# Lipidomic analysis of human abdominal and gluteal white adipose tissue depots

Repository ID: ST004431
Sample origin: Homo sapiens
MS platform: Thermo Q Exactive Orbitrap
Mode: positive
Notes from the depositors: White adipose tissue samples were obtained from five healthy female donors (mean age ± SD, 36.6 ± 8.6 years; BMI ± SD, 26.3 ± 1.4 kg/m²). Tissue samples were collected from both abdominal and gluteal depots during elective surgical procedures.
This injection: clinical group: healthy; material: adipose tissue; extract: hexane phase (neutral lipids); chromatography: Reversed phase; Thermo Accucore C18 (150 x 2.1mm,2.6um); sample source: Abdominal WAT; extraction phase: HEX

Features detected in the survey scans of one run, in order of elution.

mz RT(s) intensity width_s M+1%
852.7293 918 1.4e5 22 -
905.8370 918 1.4e5 332 -
518.4068 918 1.1e5 49 -
628.6015 920 1.6e6 14 39
815.6719 920 3.9e5 19 55
778.6561 920 3.7e5 30 58
794.6878 920 3.0e5 22 58
253.2167 920 2.0e5 953 -
909.7183 920 1.7e5 51 62
853.7307 920 1.5e5 49 -
354.8951 920 1.3e5 156 -
575.5050 920 1.2e5 25 -
285.2066 920 1.2e5 800 -
280.2356 920 1.1e5 70 -
356.9099 920 1.0e5 35 -
409.3318 923 5.8e5 14 -
904.7612 923 4.8e5 49 66
913.7718 923 3.8e5 24 -
383.3161 923 3.8e5 22 -
754.6553 923 2.4e5 30 -
537.5724 923 2.4e5 11 -
799.6416 923 2.0e5 22 68
783.6130 923 1.4e5 19 -
933.7961 923 1.2e5 32 -
807.5915 926 6.9e5 19 52
918.7257 926 3.9e5 57 -
550.4181 926 1.1e5 22 -
615.9584 926 9.4e4 41 -
283.2271 926 9.2e4 49 -
379.9173 928 2.9e5 516 -
768.6713 928 2.2e5 22 -
773.6253 928 1.4e5 11 -
490.8705 928 1.2e5 190 -
421.3365 928 8.5e4 30 -
701.5707 931 1.3e6 41 47
891.7063 931 1.0e6 51 60
717.5445 931 2.4e5 41 54
836.6802 931 1.6e5 19 -
251.0007 931 1.2e5 316 -
911.7317 931 1.1e5 16 -
740.6376 931 9.2e4 33 -
670.5994 934 1.7e6 16 45
886.7509 934 1.1e6 51 -
675.5550 934 1.0e6 19 45
677.5135 934 8.0e5 11 -
782.5812 934 5.5e5 33 -
691.5292 934 2.0e5 19 -
422.3270 934 1.1e5 35 -
369.4292 934 9.7e4 30 -
648.6309 937 8.5e5 14 45
784.6462 937 6.1e5 22 57
789.6015 937 4.2e5 22 57
804.6721 937 1.6e5 54 -
909.7946 937 1.4e5 27 -
651.8681 937 1.4e5 313 -
370.1292 937 1.2e5 375 -
349.0607 937 1.0e5 94 -
308.2801 937 9.6e4 22 -
326.2332 937 8.8e4 16 -
622.6148 939 6.4e5 14 50
644.5969 939 4.4e5 11 44
269.2268 939 2.8e5 22 -
738.6241 942 1.3e5 35 -
569.4345 942 1.1e5 30 -
727.5862 945 1.4e6 30 47
817.6334 945 1.1e6 40 54
833.6080 945 3.2e5 27 58
743.5605 945 2.8e5 27 50
415.2735 945 1.9e5 316 -
559.5187 945 9.9e4 32 -
427.8474 945 9.4e4 30 -
311.2578 945 9.2e4 32 -
536.4390 947 1.1e6 22 45
810.6628 947 4.3e5 14 -
311.9297 947 1.7e5 595 -
546.8327 947 1.0e5 30 -
815.6181 950 3.1e5 11 -
451.2312 950 3.1e5 212 -
269.2480 950 9.5e4 24 -
488.8737 953 3.3e5 388 -
505.8646 953 2.0e5 423 -
411.1197 953 9.9e4 65 -
514.4104 953 9.6e4 30 -
779.6172 955 3.3e5 48 45
302.1449 955 1.7e5 134 -
478.8449 955 1.2e5 148 -
412.8541 955 1.1e5 142 -
753.6019 958 7.7e5 38 44
769.5766 958 1.3e5 30 -
748.6460 961 1.3e6 38 57
810.7188 961 8.6e5 43 55
815.6724 961 7.0e5 27 57
912.7676 961 7.0e5 59 -
642.6173 961 6.6e5 11 -
917.7223 961 6.4e5 57 -
493.4259 963 6.2e5 13 -
812.7328 963 4.4e5 16 47
721.6108 963 4.1e5 11 -
822.7191 963 2.2e5 24 -
943.7367 963 1.6e5 16 80
